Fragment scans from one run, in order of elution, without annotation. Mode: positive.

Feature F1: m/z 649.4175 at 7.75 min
strong (>30%): 649.418
medium (5-30%): 471.381 335.256 117.095
weak (<5%): 647.441 637.377 621.410 620.417 472.381 463.255 405.211 389.258 331.215 157.106 131.073 99.085

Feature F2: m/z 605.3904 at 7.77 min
strong (>30%): 605.391
medium (5-30%): 165.095
weak (<5%): 603.335 602.390 576.891 576.383 549.318 491.285 471.340 459.243 433.244 431.401 389.251 375.192 317.162 313.202 255.157 233.177 219.124 186.131 175.136 117.095 103.045 59.057

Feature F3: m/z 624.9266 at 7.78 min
strong (>30%): 622.032
medium (5-30%): 623.040 622.416 621.910 621.408 598.404 594.362 593.356 540.008 535.302 361.183 117.096 103.043 87.047

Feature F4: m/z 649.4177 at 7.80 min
strong (>30%): 649.416
medium (5-30%): 647.445 471.382 371.212 347.176 335.257 117.095
weak (<5%): 233.176

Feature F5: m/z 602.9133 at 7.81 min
strong (>30%): 599.898 576.893 549.320 491.284 460.251 415.322 265.044 175.139 165.095 157.127 131.074 117.097

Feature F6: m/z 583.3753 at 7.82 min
strong (>30%): 583.375
medium (5-30%): 554.874 339.289
weak (<5%): 555.382 554.379 547.365 505.301 447.256 389.217 175.132 145.088 121.105 87.050

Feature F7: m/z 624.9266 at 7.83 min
strong (>30%): 622.029
medium (5-30%): 623.035 621.912 621.413 598.904 593.352 331.206 313.201 175.139 131.074 117.094 115.080

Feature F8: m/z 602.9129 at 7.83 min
strong (>30%): 601.351 599.898 577.391 569.378 543.026 375.202 103.043

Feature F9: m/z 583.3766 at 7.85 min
strong (>30%): 583.377
medium (5-30%): 554.379
weak (<5%): 555.875 555.375 554.880 505.298 447.292 447.257 389.211 339.293 175.138 145.091 117.094 117.060 99.086

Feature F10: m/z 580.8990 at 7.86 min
strong (>30%): 554.879 554.372 389.218 339.291 145.089 117.097

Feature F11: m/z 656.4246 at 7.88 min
strong (>30%): 656.425
medium (5-30%): 620.918 620.411 175.136 131.074 117.096
weak (<5%): 652.893 621.410

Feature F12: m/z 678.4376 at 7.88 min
strong (>30%): 678.438
medium (5-30%): 117.096
weak (<5%): 676.431 643.424 642.908 642.427 255.160 175.136 131.074 108.091 87.046

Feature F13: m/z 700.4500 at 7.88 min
strong (>30%): 700.449
medium (5-30%): 175.138
weak (<5%): 697.466 671.453 623.367 565.324 391.199 389.264 291.220 233.178 184.080 157.104 133.091 117.095 103.043

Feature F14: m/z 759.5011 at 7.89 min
strong (>30%): 759.500
medium (5-30%): 756.471 752.961 175.136 117.097
weak (<5%): 757.966 757.460 756.946 755.970 753.472 621.416 567.341 331.213 233.179 186.130 166.093 157.126 157.110 133.093 131.076

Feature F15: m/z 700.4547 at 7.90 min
strong (>30%): 700.449
medium (5-30%): 117.095
weak (<5%): 671.950 671.445 664.439 623.361 507.266 505.329 391.208 333.152 313.201 306.281 233.177 186.124 184.078 175.137 157.107 133.090 131.074 115.081 103.044 99.086

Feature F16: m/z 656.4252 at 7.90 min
strong (>30%): 656.424
weak (<5%): 627.920 627.423 620.414 545.371 535.308 478.269 371.247 361.186 359.223 233.177 175.137 131.074 117.094

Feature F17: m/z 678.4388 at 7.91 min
strong (>30%): 678.439
weak (<5%): 676.417 649.935 649.435 642.918 642.440 579.338 463.254 405.214 313.194 255.163 186.127 175.138 157.126 131.075 117.096 115.079 103.080

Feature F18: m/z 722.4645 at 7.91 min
strong (>30%): 722.463
medium (5-30%): 117.096
weak (<5%): 719.502 693.968 693.466 686.409 493.254 389.257 331.209 233.175 175.136 131.074

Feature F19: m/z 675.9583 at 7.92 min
strong (>30%): 672.450 642.420 638.377 521.298 186.128 175.137 157.127 117.096
medium (5-30%): 579.345 505.341 487.316 463.246 447.294 389.250 347.171 244.167 233.177 157.108 131.076 103.042 99.086

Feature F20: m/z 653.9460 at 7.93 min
strong (>30%): 651.391 650.443 627.916 627.415 593.355 419.225 233.180 186.130 175.138 131.075 117.095 115.081
medium (5-30%): 652.381 651.087 628.422 545.364 477.270 361.176 108.090 103.044 99.085

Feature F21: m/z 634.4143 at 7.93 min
strong (>30%): 634.411
medium (5-30%): 337.236
weak (<5%): 632.448 632.407 631.446 631.395 605.906 598.400 313.196 233.179 175.134 131.073 117.095 108.090 103.043

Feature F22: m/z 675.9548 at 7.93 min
strong (>30%): 672.954 672.451 642.448 579.334 447.293 233.177 175.137 157.108 117.095 103.043 99.087
medium (5-30%): 650.450 649.936 637.325 347.184 331.217 313.210

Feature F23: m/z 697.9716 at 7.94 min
strong (>30%): 694.964 694.463 693.962 117.096
medium (5-30%): 681.405 391.197 233.179 186.129 175.137 115.079 108.092 103.045

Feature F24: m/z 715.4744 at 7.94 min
strong (>30%): 715.475
medium (5-30%): 712.456 306.282 177.117 175.136 117.096
weak (<5%): 711.926 331.206 307.279 99.085

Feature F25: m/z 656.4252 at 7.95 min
strong (>30%): 656.424
weak (<5%): 653.402 651.391 627.922 627.426 621.409 593.349 545.374 535.308 477.266 447.301 419.231 389.254 371.242 361.184 331.214 313.202 255.160 233.176 205.111 186.129 176.138 175.137 157.106 147.070 131.075 117.096 103.043

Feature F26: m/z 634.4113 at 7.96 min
strong (>30%): 634.411
medium (5-30%): 117.095
weak (<5%): 632.452 631.459 631.405 607.375 605.910 599.407 598.403 549.322 491.297 487.325 433.241 375.200 353.235 337.234 313.198 233.178 186.125 175.138 131.074 108.091

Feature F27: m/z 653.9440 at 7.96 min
strong (>30%): 652.394 651.399 650.439 627.423 593.348 535.316 477.269 419.228 389.259 361.187 331.212 277.222 233.176 186.129 175.136 157.127 157.109 117.097 99.085
medium (5-30%): 649.927 627.941 536.320 303.146 172.094

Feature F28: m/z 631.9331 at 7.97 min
strong (>30%): 629.431 628.402 605.909 605.401 598.404 433.244 375.206 353.234 337.238 331.214 313.201 233.177 186.131 175.140 157.126 117.096 108.089 103.043
medium (5-30%): 133.090 115.080

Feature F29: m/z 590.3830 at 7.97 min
strong (>30%): 590.385 554.874 554.370
medium (5-30%): 555.386 131.076 117.100
weak (<5%): 505.334 403.229

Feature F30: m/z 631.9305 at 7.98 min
strong (>30%): 628.423 607.365 605.413 549.341 491.281 433.247 186.128 175.135 117.095
medium (5-30%): 630.399 629.410 628.916 605.918 545.367 505.331 389.248 376.200 375.201 317.161 255.159 233.183 199.024 157.128

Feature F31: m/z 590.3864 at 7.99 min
strong (>30%): 590.384 554.872 554.374
medium (5-30%): 555.375 505.337 460.808 447.302 411.365 233.176 117.097 103.082 99.086

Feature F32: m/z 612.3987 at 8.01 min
strong (>30%): 612.397
weak (<5%): 583.890 583.397 279.235 179.142 117.095

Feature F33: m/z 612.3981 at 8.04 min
strong (>30%): 612.398
medium (5-30%): 117.095
weak (<5%): 584.409 583.893 583.398 563.340 505.298 485.368 389.222 279.240 175.137 157.107 117.062

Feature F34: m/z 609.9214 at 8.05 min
strong (>30%): 606.409 583.889 583.400 447.290 279.235 175.136 157.107 117.096 115.080 99.087 87.051

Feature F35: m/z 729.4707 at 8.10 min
strong (>30%): 729.471
medium (5-30%): 175.138
weak (<5%): 727.511 681.405 623.363 566.333 565.326 507.291 505.330 450.240 449.233 447.297 391.195 389.253 333.157 313.197 306.282 255.159 233.173 186.129 158.079 157.108 131.075 117.093 108.089 99.085 87.049

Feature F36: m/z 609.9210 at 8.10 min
strong (>30%): 607.440 606.410 583.894 583.395 389.215 117.098 117.059

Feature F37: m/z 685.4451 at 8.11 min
strong (>30%): 685.446
medium (5-30%): 117.094
weak (<5%): 683.420 651.395 649.929 477.267 447.295 389.253 295.231 197.117 175.135 157.125 147.068 131.073 103.045 99.086

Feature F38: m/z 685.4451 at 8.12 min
strong (>30%): 685.444
medium (5-30%): 117.096
weak (<5%): 656.440 652.404 651.401 649.431 593.342 477.269 419.219 389.256 371.244 361.176 331.210 313.202 291.216 233.180 186.126 176.139 175.136 163.102 157.126 157.107 131.076 115.078 108.090 103.044 99.085 87.049

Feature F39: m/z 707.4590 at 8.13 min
strong (>30%): 707.457
weak (<5%): 705.911 696.416 695.424 679.462 678.447 638.380 637.379 579.336 505.334 463.254 447.286 405.217 389.253 347.168 332.216 331.207 313.204 233.178 191.095 186.130 184.076 176.140 175.137 157.110 117.095 103.045 99.085

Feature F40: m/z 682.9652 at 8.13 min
strong (>30%): 679.469 593.357 447.289 419.227 361.185 233.177 186.130 175.137 157.128 117.095 103.044
medium (5-30%): 680.467 679.945 656.439 651.389 536.317 477.270 389.248 313.198 291.220 205.112 157.106 115.080 99.086

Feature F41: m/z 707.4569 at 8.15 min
strong (>30%): 707.458
medium (5-30%): 117.096
weak (<5%): 704.484 695.417 678.955 678.445 671.448 637.373 579.339 521.289 447.296 405.214 389.250 347.167 277.219 233.180 186.130 184.075 176.137 175.135 157.107 131.075 115.079 103.044 99.085 87.050

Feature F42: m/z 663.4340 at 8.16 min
strong (>30%): 663.430
weak (<5%): 661.458 634.920 627.424 607.364 491.280 433.241 375.198 313.204 233.177 186.129 175.138 157.128 137.111 117.097 103.044 99.086

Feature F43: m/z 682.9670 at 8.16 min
strong (>30%): 679.455 651.390 477.267 447.303 419.225 233.179 175.136 117.096
medium (5-30%): 681.431 679.952 656.938 594.359 593.358 448.295 389.257 331.215 313.200 303.147 205.112 186.129 157.126 108.090 103.043 87.049 81.037

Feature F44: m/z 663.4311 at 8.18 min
strong (>30%): 663.432
weak (<5%): 661.462 634.430 549.327 491.283 433.248 389.254 375.201 372.249 331.216 317.161 313.204 175.136 161.085 157.106 117.095 115.078 103.046 99.085 87.049

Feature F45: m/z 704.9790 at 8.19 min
strong (>30%): 701.971 701.476 184.081 117.096
medium (5-30%): 702.479 700.981 695.428 678.483 580.350 389.255 186.129 175.136 133.090 115.082 103.044

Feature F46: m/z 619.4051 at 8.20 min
strong (>30%): 619.403 583.897 583.395
medium (5-30%): 617.464 616.385 584.395 505.345 338.238 337.239 279.239 175.140 131.075 117.094

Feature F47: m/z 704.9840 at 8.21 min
strong (>30%): 701.974 701.477 184.078
medium (5-30%): 703.425 603.409 233.184 117.096 115.081

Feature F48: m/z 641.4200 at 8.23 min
strong (>30%): 641.419
medium (5-30%): 117.096
weak (<5%): 613.428 612.923 612.415 563.355 447.255 389.223 313.199 277.225 186.129 175.141 117.059 87.050

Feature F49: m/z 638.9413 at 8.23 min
strong (>30%): 637.390 636.411 635.412 621.385 612.914 612.421 563.338 313.207 175.138 117.095 108.093

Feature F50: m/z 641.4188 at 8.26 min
strong (>30%): 641.419
medium (5-30%): 612.418
weak (<5%): 639.424 621.379 613.422 612.916 563.340 447.256 389.217 331.171 313.203 186.128 157.108 117.096 117.060 99.082 87.048

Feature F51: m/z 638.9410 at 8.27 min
strong (>30%): 637.301 635.921 635.412 621.382 612.911 612.419 581.242 563.338 525.187 505.312 447.288 393.087 337.020 313.205 186.130 175.135 117.096

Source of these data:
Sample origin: Mus musculus
Mass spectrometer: impact
Sample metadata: extract: 50% methanol; health: healthy; method: LC-MS C18 positive ESI, maXis Impact; infection phase: pre; latitude and longitude as deposited: 32.84 N, 117.26 W; time: day 0 post-infection; treatment: uninfected control; material: feces
Keywords: Chagas, fecal, Trypanosoma cruzi
Accession: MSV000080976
